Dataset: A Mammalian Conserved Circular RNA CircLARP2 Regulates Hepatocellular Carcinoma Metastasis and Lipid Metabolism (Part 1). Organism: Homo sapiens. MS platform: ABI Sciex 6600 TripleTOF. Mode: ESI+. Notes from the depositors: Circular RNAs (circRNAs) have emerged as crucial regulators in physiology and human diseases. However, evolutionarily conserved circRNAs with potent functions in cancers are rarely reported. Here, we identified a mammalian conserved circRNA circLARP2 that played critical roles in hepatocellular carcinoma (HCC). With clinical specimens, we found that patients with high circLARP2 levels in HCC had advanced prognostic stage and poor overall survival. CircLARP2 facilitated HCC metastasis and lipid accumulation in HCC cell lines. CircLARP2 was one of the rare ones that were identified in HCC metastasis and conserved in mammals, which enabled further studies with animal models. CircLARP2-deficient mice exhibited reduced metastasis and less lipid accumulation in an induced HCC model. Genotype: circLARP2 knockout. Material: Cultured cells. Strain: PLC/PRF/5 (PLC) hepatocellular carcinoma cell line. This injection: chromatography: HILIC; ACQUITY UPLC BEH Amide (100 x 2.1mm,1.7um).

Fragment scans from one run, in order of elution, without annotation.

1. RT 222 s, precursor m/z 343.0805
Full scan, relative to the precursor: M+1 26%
-----
  251.070 = 100
  253.071 = 100
  263.146 = 100
  297.063 = 100
  301.058 = 100
  70.063 = 50
  86.059 = 50
  179.083 = 50
  235.072 = 50
  237.046 = 50
  250.056 = 50
  251.081 = 50
  255.053 = 50
  255.103 = 50
  257.086 = 50
  279.058 = 50
  281.088 = 50
-----

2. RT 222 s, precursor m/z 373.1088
-----
  137.048 = 100
-----

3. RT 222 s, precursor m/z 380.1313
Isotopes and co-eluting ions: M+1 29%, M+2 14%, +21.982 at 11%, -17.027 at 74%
-----
  271.099 = 100
  235.072 = 60
  216.106 = 40
  307.101 = 40
  307.110 = 40
  133.091 = 20
  170.089 = 20
  170.108 = 20
  201.068 = 20
  215.137 = 20
  235.092 = 20
  253.078 = 20
  271.074 = 20
  281.057 = 20
  299.077 = 20
  307.123 = 20
  317.100 = 20
-----

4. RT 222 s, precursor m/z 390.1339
-----
  209.071 = 100
  119.047 = 33
  124.034 = 33
  137.053 = 33
  179.032 = 33
  230.054 = 33
-----

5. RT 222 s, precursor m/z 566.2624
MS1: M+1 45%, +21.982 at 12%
-----
  120.083 = 100
  276.141 = 82
  393.220 = 30
  228.141 = 23
  229.123 = 23
  246.131 = 23
  321.129 = 23
  376.168 = 23
  146.061 = 15
  165.100 = 15
  229.110 = 15
  246.160 = 15
  259.104 = 15
  338.150 = 15
  393.203 = 15
  393.233 = 15
  449.190 = 15
  165.089 = 8
  174.051 = 8
  228.122 = 8
  248.133 = 8
  376.193 = 8
-----

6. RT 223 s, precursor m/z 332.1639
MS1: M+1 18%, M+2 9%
-----
  116.016 = 100
  178.118 = 100
  212.114 = 100
  298.101 = 100
  86.005 = 50
  97.005 = 50
  97.014 = 50
  109.095 = 50
  119.083 = 50
  137.092 = 50
  154.114 = 50
  169.070 = 50
  179.049 = 50
  184.129 = 50
  195.078 = 50
  200.034 = 50
  212.095 = 50
  229.138 = 50
  240.100 = 50
  315.116 = 50
-----

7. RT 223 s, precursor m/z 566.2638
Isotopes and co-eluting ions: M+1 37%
-----
  120.080 = 100
  276.132 = 73
  228.129 = 35
  165.102 = 26
  229.113 = 21
  321.127 = 21
  376.166 = 21
  246.145 = 16
  376.182 = 16
  393.209 = 16
  229.128 = 10
  246.154 = 10
  259.109 = 10
  321.144 = 10
  101.067 = 5
  146.063 = 5
  174.051 = 5
  183.105 = 5
  275.285 = 5
  303.124 = 5
  338.142 = 5
  338.173 = 5
-----

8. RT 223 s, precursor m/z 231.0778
-----
  72.081 = 100
  86.097 = 100
  55.056 = 50
  70.061 = 50
  85.008 = 50
  86.001 = 50
  116.013 = 50
  128.052 = 50
-----

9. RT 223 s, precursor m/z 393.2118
-----
  120.077 = 100
  165.100 = 82
  71.038 = 33
  88.067 = 33
  177.032 = 33
  179.034 = 33
  179.042 = 33
  181.050 = 33
  194.069 = 33
  229.117 = 33
  229.149 = 33
  287.049 = 33
  73.031 = 16
  86.091 = 16
  105.083 = 16
  120.068 = 16
  183.118 = 16
  186.083 = 16
  228.122 = 16
  228.144 = 16
  259.100 = 16
  276.118 = 16
-----

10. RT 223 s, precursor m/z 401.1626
-----
  298.130 = 100
  309.111 = 67
  358.101 = 67
  86.099 = 33
  115.090 = 33
  143.110 = 33
  207.089 = 33
  213.167 = 33
  241.144 = 33
  252.144 = 33
  252.158 = 33
  256.082 = 33
  298.164 = 33
  309.128 = 33
-----

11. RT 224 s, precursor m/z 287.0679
-----
  199.021 = 100
  67.055 = 50
  112.888 = 50
  140.020 = 50
  152.071 = 50
  153.005 = 50
  168.050 = 50
  181.002 = 50
-----

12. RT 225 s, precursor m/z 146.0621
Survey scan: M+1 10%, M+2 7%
-----
  61.010 = 100
  84.075 = 100
  128.044 = 100
-----

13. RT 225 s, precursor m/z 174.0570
-----
  56.046 = 100
  61.010 = 100
  130.059 = 50
-----

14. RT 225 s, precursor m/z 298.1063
-----
  166.073 = 100
  136.061 = 43
  149.047 = 23
  119.046 = 12
  180.077 = 12
  61.008 = 6
  75.030 = 6
  91.054 = 6
  97.030 = 6
  122.030 = 6
  123.036 = 6
  149.035 = 6
  153.067 = 6
  165.047 = 6
  195.053 = 6
  234.089 = 6
-----

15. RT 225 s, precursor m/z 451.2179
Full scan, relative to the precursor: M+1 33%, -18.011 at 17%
-----
  120.078 = 100
  72.078 = 60
  211.110 = 40
  223.112 = 40
  183.107 = 20
  211.096 = 20
  229.115 = 20
  235.137 = 20
-----

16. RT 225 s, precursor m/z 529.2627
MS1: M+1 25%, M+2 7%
-----
  120.075 = 100
  207.107 = 100
  329.136 = 100
  329.154 = 100
  86.100 = 50
  173.123 = 50
  182.083 = 50
  201.116 = 50
  235.111 = 50
  330.187 = 50
  529.263 = 50
-----

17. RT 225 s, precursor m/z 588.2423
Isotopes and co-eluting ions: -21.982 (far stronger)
-----
  588.242 = 100
  489.186 = 40
  489.149 = 20
-----

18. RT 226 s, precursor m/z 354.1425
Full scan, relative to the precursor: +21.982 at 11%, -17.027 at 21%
-----
  136.072 = 100
  251.119 = 18
  219.152 = 12
  297.131 = 12
  91.050 = 6
  119.046 = 6
  123.045 = 6
  145.059 = 6
  147.040 = 6
  147.068 = 6
  251.141 = 6
  290.124 = 6
  291.082 = 6
  308.163 = 6
-----

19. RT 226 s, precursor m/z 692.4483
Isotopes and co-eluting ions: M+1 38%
-----
  184.067 = 100
  692.451 = 100
-----

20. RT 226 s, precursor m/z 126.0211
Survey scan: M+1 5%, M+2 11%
-----
  44.051 = 100
  81.042 = 100
-----

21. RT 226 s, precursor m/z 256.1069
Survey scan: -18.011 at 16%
-----
  136.074 = 100
  138.081 = 61
  137.072 = 42
  120.055 = 22
  91.048 = 16
  149.057 = 16
  154.060 = 16
  84.043 = 11
  92.061 = 11
  93.062 = 11
  119.040 = 11
  121.057 = 11
  125.049 = 11
  149.042 = 11
  167.059 = 11
  172.073 = 11
  56.046 = 5
  95.049 = 5
  107.042 = 5
  112.049 = 5
  119.047 = 5
  122.064 = 5
-----

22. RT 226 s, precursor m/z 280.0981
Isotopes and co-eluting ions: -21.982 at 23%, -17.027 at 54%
-----
  123.039 = 100
  123.050 = 100
  119.047 = 75
  95.058 = 50
  147.036 = 50
  165.056 = 50
  72.041 = 25
  89.035 = 25
  101.056 = 25
  107.050 = 25
  116.043 = 25
  119.055 = 25
  120.035 = 25
  130.049 = 25
  149.012 = 25
  150.021 = 25
  162.014 = 25
  162.062 = 25
  165.047 = 25
  172.075 = 25
  175.053 = 25
  189.064 = 25
-----

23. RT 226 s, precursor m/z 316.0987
-----
  100.022 = 100
  86.093 = 78
  72.081 = 58
  188.069 = 58
  203.056 = 58
  130.064 = 39
  132.097 = 39
  146.055 = 39
  157.136 = 39
  158.029 = 39
  188.086 = 39
  213.064 = 39
  213.081 = 39
  67.042 = 19
  84.039 = 19
  86.057 = 19
  96.034 = 19
  96.051 = 19
  114.054 = 19
  125.072 = 19
  132.076 = 19
  134.055 = 19
-----

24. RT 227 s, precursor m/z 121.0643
-----
  77.042 = 100
  51.023 = 33
  65.038 = 33
  65.044 = 33
  91.052 = 33
  91.063 = 33
-----

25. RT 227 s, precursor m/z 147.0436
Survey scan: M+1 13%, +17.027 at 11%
-----
  91.058 = 100
  84.079 = 69
  65.039 = 42
  92.046 = 28
  94.060 = 28
  119.044 = 28
  56.053 = 14
  77.037 = 14
  94.068 = 14
  137.067 = 14
-----

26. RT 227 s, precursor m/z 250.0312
-----
  74.002 = 100
  86.093 = 100
  105.979 = 100
  114.037 = 100
  43.040 = 50
  56.047 = 50
  56.057 = 50
  59.046 = 50
  61.007 = 50
  84.042 = 50
  85.031 = 50
  88.023 = 50
  101.032 = 50
  102.044 = 50
  104.051 = 50
  112.022 = 50
  114.046 = 50
  115.039 = 50
  117.967 = 50
  120.075 = 50
  140.011 = 50
  147.000 = 50
-----

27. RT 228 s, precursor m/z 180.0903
-----
  134.039 = 100
  45.034 = 50
  92.063 = 50
  107.055 = 50
  108.081 = 50
  117.055 = 50
  136.079 = 50
  163.026 = 50
  165.069 = 50
-----

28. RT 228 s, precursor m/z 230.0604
-----
  116.010 = 100
  100.020 = 60
  116.019 = 60
  140.086 = 60
  86.009 = 40
  88.025 = 40
  127.030 = 40
  139.090 = 40
  144.012 = 40
  157.045 = 40
  55.014 = 20
  83.058 = 20
  84.082 = 20
  86.000 = 20
  86.986 = 20
  97.034 = 20
  124.995 = 20
  127.038 = 20
  128.028 = 20
  129.045 = 20
  138.038 = 20
  142.074 = 20
-----

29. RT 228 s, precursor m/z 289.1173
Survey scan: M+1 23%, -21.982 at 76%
-----
  272.093 = 100
  108.046 = 80
  123.039 = 60
  166.044 = 60
  244.092 = 60
  82.068 = 40
  107.039 = 40
  119.046 = 40
  125.069 = 40
  125.079 = 40
  147.043 = 40
  153.053 = 40
  165.055 = 40
  165.064 = 40
  91.048 = 20
  114.891 = 20
  119.052 = 20
  120.042 = 20
  121.060 = 20
  145.061 = 20
  146.065 = 20
  147.031 = 20
-----

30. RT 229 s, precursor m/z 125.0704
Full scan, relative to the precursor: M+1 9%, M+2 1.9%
-----
  56.051 = 100
  125.074 = 67
  43.016 = 33
  69.046 = 33
  70.065 = 33
  81.037 = 33
  82.057 = 33
  96.069 = 33
  97.074 = 33
-----
